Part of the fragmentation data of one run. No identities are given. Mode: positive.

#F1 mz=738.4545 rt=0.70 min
87.0421 <107>
89.0596 <999>
90.0604 <130>
133.0859 <410>
139.0749 <69>
163.0785 <102>
195.1205 <370>
239.1457 <166>
283.1747 <102>
289.1672 <89>
353.2135 <100>
375.2010 <149>
505.2844 <224>
623.3696 <114>
636.1483 <64>

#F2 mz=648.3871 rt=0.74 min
133.0837 <467>
155.0703 <999>
191.9825 <975>
257.1467 <905>
402.0400 <208>
503.9265 <146>
545.1161 <228>
612.8006 <324>

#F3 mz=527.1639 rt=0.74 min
156.0423 <47>
157.0880 <90>
267.0475 <38>
365.0975 <91>
527.1575 <999>

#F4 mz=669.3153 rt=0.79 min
133.0871 <39>
250.9392 <113>
493.2861 <35>
504.9484 <77>
554.2616 <150>
627.2985 <42>
669.3085 <999>

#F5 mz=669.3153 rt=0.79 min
239.1603 <80>
377.9326 <156>
590.1442 <175>
627.2975 <139>
669.3076 <999>

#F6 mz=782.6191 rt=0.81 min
104.1071 <999>
155.0699 <178>
344.2255 <225>
373.1815 <118>
376.9331 <60>
388.2534 <79>
419.2249 <303>
654.8886 <157>
657.2662 <48>
701.4958 <122>
721.6309 <260>
723.4749 <199>
765.4481 <181>
765.9529 <194>
774.4521 <153>
777.4454 <132>
782.6190 <373>

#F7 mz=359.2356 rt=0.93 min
84.0782 <171>
88.0692 <41>
98.9763 <77>
216.9506 <999>
217.9471 <158>
332.2199 <148>
350.2245 <158>
350.7274 <240>
350.7616 <35>

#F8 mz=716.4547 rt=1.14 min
329.1877 <999>
600.8290 <161>
616.8997 <497>

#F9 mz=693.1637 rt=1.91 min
96.9256 <251>
433.0675 <999>
444.2548 <246>
452.9181 <682>

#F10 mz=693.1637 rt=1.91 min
452.8977 <419>
594.9312 <999>

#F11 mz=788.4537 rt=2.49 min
89.0593 <38>
105.0717 <158>
129.0691 <190>
283.1917 <107>
414.2153 <999>
494.9976 <34>
582.7428 <69>

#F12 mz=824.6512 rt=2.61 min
162.1380 <99>
189.1239 <215>
241.1109 <55>
323.2680 <164>
358.2829 <309>
359.2889 <730>
360.1912 <70>
360.2939 <75>
368.6689 <237>
376.2875 <108>
377.2999 <999>
378.3002 <286>
393.2415 <90>
594.8380 <40>
807.3574 <59>

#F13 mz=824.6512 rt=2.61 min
358.2834 <217>
359.2905 <288>
376.2927 <54>
377.2985 <999>
395.3074 <50>
411.8842 <21>
807.6150 <192>
821.5046 <205>

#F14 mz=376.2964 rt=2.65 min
81.0697 <160>
122.1022 <192>
151.1504 <35>
160.1205 <85>
180.1493 <45>
199.1484 <37>
211.1467 <103>
212.1524 <55>
223.1459 <47>
227.1450 <61>
245.1538 <110>
245.2182 <44>
255.1703 <53>
258.2253 <43>
323.2660 <139>
341.2783 <221>
358.2798 <127>
359.2875 <999>

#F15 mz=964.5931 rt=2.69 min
147.1032 <212>
879.8904 <86>
880.4037 <39>
947.5571 <57>
964.5853 <999>

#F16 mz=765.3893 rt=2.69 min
339.1477 <42>
350.1247 <114>
454.1789 <60>
765.3809 <999>

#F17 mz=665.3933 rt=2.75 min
467.0695 <61>
665.3860 <999>

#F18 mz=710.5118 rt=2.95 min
175.0945 <53>
186.1242 <427>
221.1356 <88>
305.2462 <526>
323.2572 <331>
652.2889 <131>
675.4694 <944>
675.9166 <52>
676.4692 <106>
710.5039 <999>

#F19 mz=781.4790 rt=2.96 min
133.0849 <488>
251.1844 <999>
423.2326 <680>
467.3045 <676>
623.0919 <310>
764.4459 <395>

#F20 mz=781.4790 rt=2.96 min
383.1263 <83>
503.3025 <38>
539.0875 <114>
547.2769 <23>
781.4734 <999>

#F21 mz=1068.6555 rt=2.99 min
87.0438 <88>
133.0858 <136>
798.7354 <34>
947.5644 <35>
1068.6471 <999>

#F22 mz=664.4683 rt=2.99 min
89.0581 <487>
175.1130 <113>
184.0719 <278>
186.1018 <127>
277.2127 <206>
321.2460 <750>
322.2471 <296>
357.1483 <73>
408.2444 <216>
453.3194 <77>
497.3477 <103>
629.3644 <151>
630.0958 <53>
647.4313 <649>
647.9413 <105>
664.4625 <999>

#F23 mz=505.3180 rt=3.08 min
89.0599 <241>
133.0849 <140>
157.1756 <156>
184.0715 <56>
240.1553 <46>
298.3539 <23>
360.0813 <41>
367.4110 <72>
408.3422 <124>
431.3533 <37>
505.3128 <999>

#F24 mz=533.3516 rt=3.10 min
113.0601 <393>
144.1058 <285>
152.1149 <999>
305.7512 <193>
463.2776 <575>
481.3568 <385>

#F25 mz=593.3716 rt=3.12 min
89.0575 <142>
113.0593 <26>
117.0897 <37>
131.1066 <67>
204.1536 <125>
233.1552 <17>
547.2441 <27>
557.3036 <43>
577.1185 <16>
582.6796 <91>
585.4396 <9>
593.3649 <999>

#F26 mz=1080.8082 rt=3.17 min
87.0416 <168>
101.0950 <245>
115.0723 <137>
117.0900 <195>
175.1321 <250>
233.1709 <131>
321.2370 <89>
540.2998 <46>
564.3678 <65>
1064.9064 <86>
1080.7961 <999>

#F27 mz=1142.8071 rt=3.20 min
265.1620 <110>
751.2818 <52>
1100.7150 <41>
1142.7930 <999>

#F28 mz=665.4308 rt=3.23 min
89.0573 <62>
184.0748 <129>
384.2800 <99>
401.1594 <77>
480.2121 <90>
503.1774 <72>
550.2571 <54>
606.2847 <56>
647.4557 <35>
665.4261 <999>

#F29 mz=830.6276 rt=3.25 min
87.0806 <53>
157.1220 <135>
320.2273 <67>
395.2254 <84>
667.1968 <13>
668.1833 <39>
813.5896 <78>
830.6207 <999>

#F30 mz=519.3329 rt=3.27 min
104.1081 <244>
184.0724 <185>
477.2054 <26>
501.3157 <35>
519.3274 <999>

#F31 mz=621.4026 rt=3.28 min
87.0416 <31>
187.1471 <62>
323.2198 <150>
383.2944 <82>
417.9376 <27>
419.2407 <49>
510.3665 <122>
621.3963 <999>

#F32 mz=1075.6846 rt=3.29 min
127.0394 <101>
548.2098 <60>
700.3365 <82>
1075.6737 <999>

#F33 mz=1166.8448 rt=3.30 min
87.0437 <970>
101.0954 <66>
117.0907 <45>
145.0853 <117>
191.1245 <86>
217.1769 <48>
309.2233 <80>
607.2986 <34>
674.3255 <134>
1166.8340 <999>

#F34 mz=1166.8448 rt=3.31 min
87.0431 <350>
203.1259 <56>
368.8717 <52>
1149.7855 <49>
1166.8353 <999>

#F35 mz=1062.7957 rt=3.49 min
87.0805 <110>
99.0807 <244>
115.0738 <123>
117.0923 <171>
558.3016 <47>
1045.6876 <38>
1062.7856 <999>

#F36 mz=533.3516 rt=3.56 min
71.0713 <29>
86.0975 <35>
104.1064 <999>
162.9552 <38>
263.2345 <20>
475.2220 <578>

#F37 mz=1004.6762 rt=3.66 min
86.0950 <37>
104.1066 <130>
459.2483 <167>
497.3410 <43>
518.3226 <999>
519.3312 <20>
551.3762 <57>
601.5482 <142>
798.4849 <24>
994.5856 <52>

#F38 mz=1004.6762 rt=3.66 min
117.0903 <31>
243.1358 <32>
517.5001 <38>
518.0161 <50>
518.3209 <999>
519.3289 <121>
544.3350 <26>
551.3883 <70>
1004.6655 <67>

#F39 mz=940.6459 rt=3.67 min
313.2706 <223>
346.3329 <999>
393.2350 <30>
436.2766 <128>
454.2927 <818>
455.2976 <25>
487.3121 <69>
487.3526 <621>
487.4579 <56>
796.4111 <92>

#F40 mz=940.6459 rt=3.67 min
313.2755 <64>
329.7305 <186>
346.3306 <480>
393.2349 <96>
436.2901 <41>
454.2923 <868>
454.8954 <65>
455.2924 <59>
487.3511 <999>
940.6409 <355>

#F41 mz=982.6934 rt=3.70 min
104.1063 <155>
184.0704 <38>
478.3303 <25>
496.3403 <999>
497.3478 <134>
528.3829 <36>
529.4005 <165>

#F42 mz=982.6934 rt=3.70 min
496.3401 <999>
497.3438 <150>
529.4009 <142>
982.6846 <29>

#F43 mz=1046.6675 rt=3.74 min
104.1058 <104>
117.0899 <43>
501.2265 <69>
544.3445 <66>
560.3105 <999>
561.3167 <155>
841.1172 <35>
985.5738 <63>

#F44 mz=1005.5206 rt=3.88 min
717.4160 <96>
1005.5092 <999>

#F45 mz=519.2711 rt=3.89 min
104.1057 <999>
104.9999 <97>
105.1111 <531>
308.2695 <279>
414.2988 <102>
460.2525 <130>
461.2376 <968>
471.1654 <204>

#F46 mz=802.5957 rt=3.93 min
89.0592 <67>
133.0835 <64>
161.1143 <145>
199.1306 <278>
283.2631 <999>
327.2932 <85>
501.2133 <146>
619.3536 <95>
647.4016 <36>
802.5839 <344>

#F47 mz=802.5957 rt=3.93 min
121.0500 <188>
131.0702 <78>
176.1320 <157>
283.2621 <329>
327.2903 <181>
722.4630 <83>
802.5881 <999>

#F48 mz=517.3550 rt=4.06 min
104.1072 <235>
347.8979 <29>
457.2135 <44>
459.2491 <35>
517.3503 <999>

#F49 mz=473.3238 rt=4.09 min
69.0711 <999>
391.1700 <559>

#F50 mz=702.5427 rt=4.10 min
73.0273 <163>
89.0576 <115>
133.0846 <222>
161.1167 <81>
184.0705 <276>
335.7583 <77>
374.2151 <143>
411.2013 <75>
621.3471 <66>
622.6396 <37>
685.5148 <268>
686.5110 <74>
702.5343 <999>

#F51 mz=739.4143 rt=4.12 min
309.2795 <163>
373.2119 <109>
389.0911 <61>
389.1848 <572>
390.1869 <74>
411.2237 <35>
557.3087 <28>
562.3199 <25>
639.2562 <23>
723.5276 <33>
739.4080 <999>

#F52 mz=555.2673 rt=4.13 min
86.1275 <177>
205.0233 <37>
555.2593 <999>

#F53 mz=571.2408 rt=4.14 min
85.1013 <190>
127.1469 <217>
271.2628 <189>
372.2282 <90>
439.3488 <78>
513.2939 <61>
554.4313 <115>
571.2366 <999>

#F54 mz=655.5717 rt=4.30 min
104.1075 <45>
107.0830 <82>
109.1026 <95>
151.1153 <38>
170.1201 <99>
225.1489 <179>
226.0685 <286>
285.2766 <73>
325.2111 <999>
326.2115 <133>
468.3624 <110>
543.4772 <146>
637.5532 <223>
639.4279 <41>

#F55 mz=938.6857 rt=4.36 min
199.1322 <999>
309.2813 <476>
310.2778 <78>
331.2044 <68>
527.2974 <91>
576.2693 <83>
621.3615 <154>
723.4261 <105>
831.4853 <88>
938.6758 <617>

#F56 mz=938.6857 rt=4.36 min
200.1337 <108>
309.2842 <42>
353.3066 <119>
904.5383 <213>
938.6776 <999>

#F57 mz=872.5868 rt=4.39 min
599.4879 <198>
872.5758 <999>

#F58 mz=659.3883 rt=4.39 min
73.0632 <129>
89.0588 <266>
133.0841 <146>
250.1325 <287>
291.2125 <169>
325.2104 <49>
341.1873 <101>
357.1605 <999>
397.2385 <37>
571.2554 <44>
659.3863 <123>

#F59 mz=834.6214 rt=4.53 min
131.0668 <55>
221.1360 <112>
397.2405 <32>
591.2408 <151>
834.6158 <999>

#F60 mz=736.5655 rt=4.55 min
199.1319 <999>
266.1735 <326>
283.2633 <795>
315.2823 <201>
402.2466 <58>
609.3842 <173>

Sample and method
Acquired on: 6560 Q-TOF LC/MS
Study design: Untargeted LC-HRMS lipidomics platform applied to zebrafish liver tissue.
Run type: pooled QC
Data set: Lipidomics of zebrafish liver tissues
Repository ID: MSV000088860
